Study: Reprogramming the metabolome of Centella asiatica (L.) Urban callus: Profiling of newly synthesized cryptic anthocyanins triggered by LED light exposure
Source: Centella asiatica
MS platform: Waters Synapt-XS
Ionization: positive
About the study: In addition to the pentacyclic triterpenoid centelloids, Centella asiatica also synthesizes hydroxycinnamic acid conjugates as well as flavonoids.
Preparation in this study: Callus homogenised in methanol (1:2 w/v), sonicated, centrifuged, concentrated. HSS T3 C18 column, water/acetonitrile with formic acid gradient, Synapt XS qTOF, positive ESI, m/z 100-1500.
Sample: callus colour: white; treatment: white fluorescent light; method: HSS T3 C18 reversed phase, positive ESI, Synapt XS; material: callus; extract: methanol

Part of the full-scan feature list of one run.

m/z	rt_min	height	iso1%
145.060	2.16	2.6e2	-
291.117	2.16	2.5e2	-
559.196	2.16	7.7e2	-
462.134	2.16	6.8e2	-
426.230	2.16	6.4e2	-
499.158	2.16	4.6e2	-
340.185	2.16	3.8e2	-
526.189	2.16	3.4e2	-
259.099	2.16	3.0e2	-
444.123	2.16	2.8e2	-
642.173	2.16	2.4e2	-
278.117	2.16	4.1e2	-
319.115	2.16	3.9e2	-
560.211	2.16	3.3e2	-
461.659	2.16	2.8e2	-
412.205	2.16	2.5e2	-
189.056	2.16	2.4e2	-
471.148	2.16	2.3e2	-
273.082	2.17	5.6e2	-
589.241	2.17	5.2e2	29
608.719	2.17	4.9e2	17
936.303	2.17	4.2e2	-
127.047	2.17	4.0e2	-
491.189	2.17	3.8e2	-
159.041	2.17	3.2e2	-
384.183	2.17	2.4e2	-
907.322	2.17	5.3e2	-
927.281	2.17	7.2e2	52
499.158	2.17	4.6e2	-
358.114	2.17	3.9e2	-
229.123	2.17	3.1e2	-
321.084	2.17	2.8e2	-
356.180	2.18	8.4e2	-
936.274	2.18	4.9e2	57
425.109	2.18	3.0e2	-
254.177	2.18	2.6e2	-
560.223	2.18	3.5e2	-
642.155	2.18	3.4e2	-
606.273	2.18	3.3e2	-
609.215	2.18	2.5e2	-
608.219	2.19	8.2e2	26
475.215	2.19	7.3e2	-
927.265	2.19	4.7e2	-
189.053	2.19	3.0e2	-
491.197	2.19	2.9e2	-
169.108	2.19	2.6e2	-
250.084	2.19	5.2e2	-
127.050	2.19	3.3e2	-
617.216	2.19	2.8e2	-
908.322	2.19	2.5e2	-
265.080	2.19	3.4e2	-
268.150	2.20	4.7e2	-
928.300	2.20	2.6e2	-
288.178	2.20	2.4e2	-
319.115	2.23	2.6e2	-
354.314	2.24	2.3e2	-
252.093	2.25	2.5e2	-
426.229	2.26	3.3e2	-
543.227	2.27	4.4e2	-
606.281	2.27	2.7e2	-
224.106	2.28	3.0e2	-
252.090	2.28	3.3e2	-
463.230	2.28	2.4e2	-
260.180	2.28	3.5e2	-
215.120	2.29	3.3e2	-
334.084	2.29	2.6e2	-
361.137	2.30	3.2e2	-
319.120	2.30	2.5e2	-
208.073	2.30	2.4e2	-
280.121	2.30	2.8e2	-
215.119	2.33	2.6e2	-
181.109	2.34	2.7e2	-
170.111	2.34	2.5e2	-
354.309	2.35	2.3e2	-
208.070	2.36	2.3e2	-
357.239	2.37	7.4e2	25
215.118	2.37	3.2e2	-
224.145	2.37	3.1e2	-
280.118	2.37	2.8e2	-
357.242	2.38	6.1e2	30
360.174	2.38	2.7e2	-
167.104	2.41	3.5e2	-
472.171	2.42	3.4e2	-
354.316	2.42	2.4e2	-
642.163	2.43	2.4e2	-
335.077	2.43	2.4e2	-
633.161	2.43	2.3e2	-
361.134	2.43	4.5e2	-
208.071	2.44	3.3e2	-
187.555	2.45	2.5e2	-
321.146	2.45	2.6e2	-
384.144	2.46	2.3e2	-
392.213	2.46	6.9e2	-
250.082	2.46	4.4e2	-
612.222	2.46	2.7e2	49
312.194	2.47	3.2e2	-
608.721	2.47	2.9e2	-
470.151	2.47	2.5e2	52
334.089	2.47	5.7e2	-
389.067	2.48	3.0e2	42
453.178	2.48	3.0e2	-
606.275	2.48	2.7e2	-
215.120	2.48	5.1e2	-
608.713	2.48	3.6e2	-
127.049	2.48	3.4e2	-
927.289	2.49	4.9e2	-
936.282	2.49	4.7e2	-
588.280	2.49	3.8e2	-
314.097	2.49	3.6e2	-
936.260	2.49	3.2e2	93
589.239	2.49	3.1e2	-
606.264	2.49	2.5e2	-
461.658	2.49	2.4e2	-
927.273	2.50	4.4e2	-
588.261	2.50	3.6e2	-
321.140	2.50	3.6e2	-
426.232	2.50	2.4e2	-
259.100	2.50	4.0e2	-
499.154	2.50	3.4e2	-
608.221	2.50	6.0e2	-
928.279	2.51	2.4e2	-
589.262	2.51	3.1e2	-
389.072	2.51	2.5e2	-
525.185	2.51	8.0e2	-
209.108	2.51	5.9e2	-
273.080	2.51	3.8e2	-
384.170	2.51	3.5e2	-
278.118	2.51	3.5e2	-
265.077	2.51	3.2e2	-
393.214	2.51	2.6e2	-
588.290	2.52	3.5e2	-
319.114	2.52	3.4e2	-
907.336	2.52	4.2e2	26
491.192	2.52	2.5e2	47
475.216	2.53	6.7e2	30
339.096	2.53	5.6e2	-
526.191	2.53	2.3e2	-
454.233	2.53	8.1e2	-
559.196	2.53	4.4e2	-
589.246	2.53	4.1e2	-
589.230	2.53	3.5e2	-
589.275	2.53	2.5e2	-
278.121	2.54	3.3e2	-
544.222	2.54	7.8e2	-
907.316	2.54	4.6e2	-
642.160	2.54	3.3e2	-
461.215	2.55	3.5e2	39
335.084	2.55	4.0e2	-
159.039	2.55	2.6e2	-
907.301	2.56	3.2e2	-
588.278	2.56	3.1e2	-
265.080	2.56	2.7e2	-
613.211	2.56	2.3e2	-
608.722	2.56	4.0e2	-
268.150	2.56	5.3e2	-
927.296	2.57	5.2e2	-
588.271	2.57	4.0e2	-
936.308	2.57	2.6e2	-
461.223	2.57	3.3e2	-
642.153	2.57	2.4e2	-
215.120	2.58	8.0e2	-
229.123	2.58	2.4e2	-
389.068	2.58	3.2e2	-
642.161	2.60	3.3e2	33
197.110	2.60	2.3e2	-
608.707	2.60	2.3e2	-
340.174	2.60	2.8e2	-
278.119	2.60	2.6e2	-
559.203	2.61	3.1e2	-
304.177	2.61	2.3e2	-
936.258	2.61	3.4e2	-
322.143	2.61	2.8e2	-
242.205	2.62	6.1e2	-
504.244	2.62	3.1e2	-
304.171	2.62	3.2e2	-
642.150	2.62	2.4e2	-
504.256	2.62	2.9e2	-
273.083	2.62	2.5e2	-
608.219	2.63	4.8e2	-
189.054	2.63	2.6e2	-
426.231	2.63	2.5e2	-
461.205	2.63	2.4e2	-
349.081	2.63	2.3e2	-
278.112	2.63	3.0e2	-
455.236	2.63	2.7e2	-
384.115	2.63	2.6e2	-
334.085	2.64	3.8e2	-
927.267	2.64	3.8e2	-
285.118	2.64	3.0e2	-
378.115	2.64	3.2e2	-
266.106	2.64	2.8e2	-
937.266	2.64	2.4e2	-
285.113	2.64	2.3e2	-
304.135	2.64	4.8e2	-
259.098	2.65	2.9e2	-
928.284	2.65	2.6e2	75
233.073	2.65	2.5e2	-
203.152	2.65	2.3e2	-
357.185	2.65	6.8e2	-
339.098	2.65	5.5e2	-
